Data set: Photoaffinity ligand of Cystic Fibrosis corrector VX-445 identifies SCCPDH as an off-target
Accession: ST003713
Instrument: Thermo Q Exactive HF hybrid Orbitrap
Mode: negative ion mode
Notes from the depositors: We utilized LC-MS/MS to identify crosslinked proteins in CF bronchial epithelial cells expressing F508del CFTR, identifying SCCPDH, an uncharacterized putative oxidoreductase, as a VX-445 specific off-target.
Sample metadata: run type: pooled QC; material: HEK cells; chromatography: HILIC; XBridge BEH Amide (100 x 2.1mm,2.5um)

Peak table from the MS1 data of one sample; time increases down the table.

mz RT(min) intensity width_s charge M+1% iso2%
934.348 6.15 4.0e4 9 - - -
929.332 6.15 3.9e4 3 2 73 -
793.898 6.15 3.5e4 4 - - -
759.904 6.15 3.2e4 8 2 71 -
1002.335 6.15 3.2e4 10 - - -
112.990 6.15 1.7e5 2 - - -
861.390 6.15 1.1e5 9 - - -
691.415 6.15 8.2e4 11 - - -
259.982 6.15 7.2e4 13 - - -
730.385 6.15 4.9e4 11 - - -
113.282 6.15 4.1e4 4 - - -
725.910 6.15 3.4e4 7 - - -
191.994 6.16 2.2e5 14 - - -
793.933 6.16 9.2e4 11 - - -
997.897 6.16 4.5e4 8 - - -
764.379 6.17 6.0e4 9 - - -
657.421 6.17 4.4e4 9 - - -
827.928 6.17 3.1e4 9 - - -
963.904 6.17 2.8e4 3 - - -
832.904 6.18 3.5e4 4 - - -
798.373 6.18 6.2e4 10 - - -
866.360 6.18 5.5e4 5 - - -
900.355 6.18 5.1e4 9 - - -
696.391 6.18 5.0e4 3 - - -
79.957 6.18 4.6e4 8 - - -
968.341 6.18 3.9e4 10 - - -
866.898 6.18 2.9e4 6 - - -
798.909 6.19 3.9e4 4 - - -
968.878 6.19 3.5e4 4 - - -
900.892 6.19 3.2e4 4 - - -
803.884 6.20 6.0e4 4 - - -
832.367 6.20 5.3e4 11 - - -
599.921 6.20 1.0e5 5 - - -
735.896 6.20 7.8e4 6 - - -
871.871 6.20 4.7e4 5 - - -
463.945 6.21 1.1e5 9 1 11 -
667.908 6.21 9.5e4 5 1 13 8
215.160 6.21 2.3e5 6 1 9 -
531.932 6.21 1.1e5 7 - - -
152.119 6.21 7.9e4 6 - - -
395.957 6.22 1.0e5 13 - - -
555.098 6.22 4.2e4 4 - - -
691.073 6.22 2.8e4 5 - - -
487.110 6.23 3.8e4 5 - - -
623.085 6.23 3.1e4 5 - - -
208.072 6.23 3.0e4 16 - - -
419.123 6.24 3.8e4 6 - - -
182.074 6.24 1.9e5 8 - - -
163.061 6.25 4.0e4 8 - - -
183.075 6.26 4.0e4 7 - - -
157.011 6.26 2.8e4 37 - - -
271.104 6.29 8.1e4 6 - - -
295.065 6.29 6.3e4 6 - - -
462.879 6.30 3.2e4 14 - - -
217.048 6.30 2.2e5 6 - - -
123.901 6.31 3.2e4 11 - - -
134.864 6.31 1.3e5 7 - - -
219.045 6.31 6.9e4 6 - - -
244.067 6.31 4.1e4 6 - - -
136.862 6.32 5.0e4 7 - - -
394.891 6.32 6.9e4 38 - - -
132.867 6.33 1.8e5 8 - - -
326.903 6.33 5.6e4 38 - - -
258.916 6.37 3.5e4 38 - - -
164.956 6.46 3.3e4 38 - - -
120.012 6.47 3.0e4 7 - - -
217.030 6.48 1.0e5 9 - - -
101.024 6.48 4.1e4 10 - - -
242.052 6.48 7.8e4 9 - - -
71.014 6.48 5.1e4 9 - - -
293.049 6.50 5.7e4 10 - - -
119.034 6.50 5.9e4 8 - - -
102.957 6.50 3.6e4 37 - - -
269.088 6.50 7.5e4 9 - - -
161.045 6.50 5.5e4 8 - - -
180.059 6.50 3.0e4 8 - - -
143.034 6.50 3.2e4 9 - - -
105.019 6.51 3.2e4 11 - - -
514.673 6.56 7.6e4 8 1 18 -
515.175 6.58 3.9e4 6 - - -
211.001 6.63 8.1e4 9 - - -
129.975 6.64 5.1e4 38 - - -
261.073 6.69 4.0e4 5 - - -
132.867 6.71 2.1e5 14 - - -
134.865 6.71 1.6e5 20 - - -
136.862 6.71 6.1e4 20 - - -
245.043 6.74 3.9e4 7 - - -
132.867 6.80 2.1e5 6 - - -
299.098 6.81 2.9e4 9 - - -
325.065 6.82 5.0e4 4 - - -
303.084 6.83 1.3e5 5 1 12 -
146.965 6.83 6.6e4 20 - - -
285.073 6.83 3.1e4 5 - - -
158.978 6.86 3.0e4 39 - - -
302.099 6.87 2.9e4 5 - - -
266.037 6.89 3.7e4 2 - - -
198.049 6.89 2.3e5 6 1 5 -
215.040 6.89 5.4e4 4 - - -
229.987 6.89 4.2e4 8 - - -
250.021 6.89 3.3e4 3 - - -
188.020 6.89 3.1e4 3 - - -
351.101 6.90 6.0e4 3 - - -
361.057 6.91 3.2e4 5 - - -
436.165 6.91 5.6e4 4 1 17 -
446.121 6.92 3.6e4 7 - - -
208.072 6.95 3.2e4 10 - - -
545.253 6.95 4.7e4 6 1 20 -
676.323 6.95 4.0e4 7 1 33 -
392.201 6.96 1.0e5 7 1 15 -
654.341 6.96 9.4e4 6 - - -
133.013 6.96 2.2e5 3 - - -
107.025 6.96 6.1e4 129 - - -
785.412 6.97 6.2e4 6 1 37 -
307.002 6.97 3.0e4 86 - - -
89.044 6.98 1.8e5 7 - - -
110.984 6.98 1.2e5 1 - - -
131.058 6.99 4.3e4 7 - - -
90.045 6.99 2.8e4 6 - - -
261.132 6.99 2.0e5 7 - - -
112.051 6.99 1.7e5 9 - - -
523.271 6.99 5.2e4 6 - - -
763.362 6.99 3.4e4 4 - - -
226.083 7.00 1.1e5 6 - - -
261.064 7.00 4.6e4 7 - - -
78.959 7.00 2.3e5 2 - - -
274.974 7.00 5.1e4 5 - - -
487.021 7.00 3.0e4 16 - - -
105.019 7.01 5.0e4 6 - - -
170.987 7.01 4.6e4 17 - - -
341.004 7.01 4.5e4 19 - - -
336.993 7.01 3.3e4 14 - - -
124.007 7.02 4.7e4 5 - - -
337.044 7.02 3.7e4 5 - - -
147.029 7.02 3.0e4 5 - - -
351.008 7.03 4.7e4 14 - - -
276.992 7.03 3.0e4 30 - - -
115.003 7.03 7.4e4 6 - - -
635.265 7.03 4.6e4 3 - - -
390.143 7.03 4.0e4 4 - - -
152.996 7.03 3.5e4 19 - - -
368.161 7.03 3.4e4 4 - - -
242.055 7.04 6.9e4 4 - - -
373.124 7.04 4.6e4 4 - - -
390.871 7.04 3.3e4 10 - - -
526.176 7.04 2.9e4 4 - - -
232.931 7.05 7.8e4 7 1 18 -
187.941 7.05 1.9e5 6 - - -
136.862 7.05 1.1e5 31 - - -
264.037 7.05 9.9e4 5 - - -
134.017 7.05 5.2e4 6 - - -
285.001 7.05 5.1e4 8 - - -
185.006 7.05 5.1e4 6 - - -
485.117 7.05 4.5e4 3 - - -
229.937 7.05 3.7e4 7 - - -
287.052 7.06 1.9e5 6 1 11 -
202.997 7.06 8.6e4 7 - - -
191.019 7.06 7.0e4 5 - - -
220.988 7.06 4.8e4 6 - - -
217.013 7.06 4.5e4 5 - - -
188.981 7.06 4.2e4 9 - - -
252.995 7.06 3.9e4 7 - - -
299.016 7.06 3.9e4 8 - - -
399.009 7.06 3.5e4 10 - - -
360.072 7.07 7.7e4 5 - - -
303.084 7.07 3.7e4 6 - - -
376.030 7.07 3.4e4 3 - - -
367.003 7.07 3.4e4 11 - - -
597.111 7.07 3.3e4 2 - - -
475.190 7.07 3.0e4 3 - - -
320.062 7.08 1.8e5 6 1 14 -
371.066 7.08 8.7e4 4 - - -
235.004 7.08 5.6e4 7 - - -
497.173 7.08 5.2e4 4 - - -
267.010 7.08 5.1e4 7 - - -
349.013 7.08 4.0e4 11 - - -
305.079 7.08 3.5e4 5 - - -
138.984 7.08 7.2e4 7 - - -
302.052 7.08 4.3e4 6 - - -
472.064 7.08 3.5e4 3 - - -
251.913 7.09 6.3e4 5 - - -
244.960 7.09 1.7e5 7 - - -
190.951 7.09 5.2e4 4 - - -
334.970 7.09 4.5e4 3 - - -
483.060 7.09 3.4e4 3 - - -
468.946 7.10 3.8e4 4 - - -
490.928 7.10 3.6e4 4 - - -
500.883 7.10 2.8e4 4 - - -
356.952 7.11 8.5e4 4 - - -
208.962 7.11 3.7e4 6 - - -
217.119 7.12 3.7e4 7 - - -
178.972 7.12 8.3e4 10 - - -
378.934 7.12 5.7e4 5 - - -
210.910 7.13 3.1e4 9 - - -
312.947 7.14 3.3e4 7 - - -
230.944 7.14 3.6e4 11 - - -
373.209 7.18 1.5e5 5 1 17 -
434.215 7.18 4.0e4 5 1 22 -
127.051 7.21 7.8e4 5 - - -
135.029 7.26 2.3e5 2 - - -
96.970 7.26 1.4e5 47 - - -
